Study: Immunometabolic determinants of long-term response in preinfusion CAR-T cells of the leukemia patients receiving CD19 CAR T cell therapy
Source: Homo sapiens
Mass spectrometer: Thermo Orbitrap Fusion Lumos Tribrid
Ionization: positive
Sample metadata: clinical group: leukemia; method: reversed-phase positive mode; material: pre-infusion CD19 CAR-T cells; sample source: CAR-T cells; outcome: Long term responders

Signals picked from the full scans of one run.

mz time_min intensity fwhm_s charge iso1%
139.988 12.06 9.9e6 4 1 4
112.087 12.06 5.1e6 2 - -
111.092 12.06 4.6e6 2 - -
192.124 12.06 4.1e6 2 - -
151.098 12.06 4.0e6 2 - -
255.944 12.06 3.4e6 3 - -
102.034 12.06 3.4e6 2 - -
126.103 12.06 3.1e6 2 - -
217.120 12.06 2.9e6 2 - -
153.113 12.06 2.6e6 3 - -
100.510 12.06 2.0e6 3 - -
111.020 12.07 7.2e6 4 - -
112.018 12.07 3.2e6 4 - -
158.003 12.13 1.7e6 29 1 5
158.961 12.55 3.7e6 25 - -
159.113 12.73 2.0e6 17 - -
124.087 12.73 2.0e6 10 1 7
158.961 12.78 3.7e6 9 1 3
113.964 12.83 2.6e6 49 1 3
123.055 12.94 1.7e6 27 - -
159.113 13.05 2.6e6 17 - -
131.118 13.13 3.3e6 73 - -
124.052 13.21 3.0e6 108 - -
159.113 13.21 2.9e6 106 1 8
123.055 13.21 2.5e6 62 - -
113.964 13.29 1.9e6 8 - -
158.961 13.30 3.8e6 8 1 3
118.086 13.31 1.6e6 8 - -
136.062 13.33 7.3e6 106 - -
113.964 13.37 1.8e6 5 - -
241.198 13.39 2.0e6 135 - -
143.082 13.39 1.7e6 123 1 7
158.961 13.47 4.1e6 4 - -
118.086 13.47 1.8e6 8 - -
113.964 13.47 1.7e6 5 - -
113.964 13.54 1.7e6 7 - -
158.961 13.60 4.0e6 38 - -
118.086 13.66 1.9e6 7 - -
113.964 13.66 1.6e6 15 - -
141.959 13.79 3.1e6 38 - -
268.246 13.88 9.8e6 101 - -
269.249 13.94 1.6e6 101 - -
118.086 14.09 2.1e6 29 - -
131.118 14.10 2.6e6 63 - -
355.070 14.19 1.7e7 71 - -
357.067 14.19 3.1e6 71 - -
445.120 14.19 1.9e6 110 1 40
123.055 14.33 2.3e6 28 1 7
374.099 14.33 2.0e6 72 - -
118.086 14.44 3.1e6 16 1 4
471.441 14.47 2.0e6 65 - -
245.230 14.48 2.1e6 65 - -
124.052 14.49 2.5e6 14 1 9
123.055 14.49 2.0e6 12 - -
223.064 14.65 7.5e6 71 - -
297.083 14.65 4.1e6 71 - -
299.062 14.65 2.9e6 71 - -
371.101 14.66 4.7e7 81 1 35
356.070 14.67 5.1e6 71 - -
123.055 14.80 2.1e6 9 - -
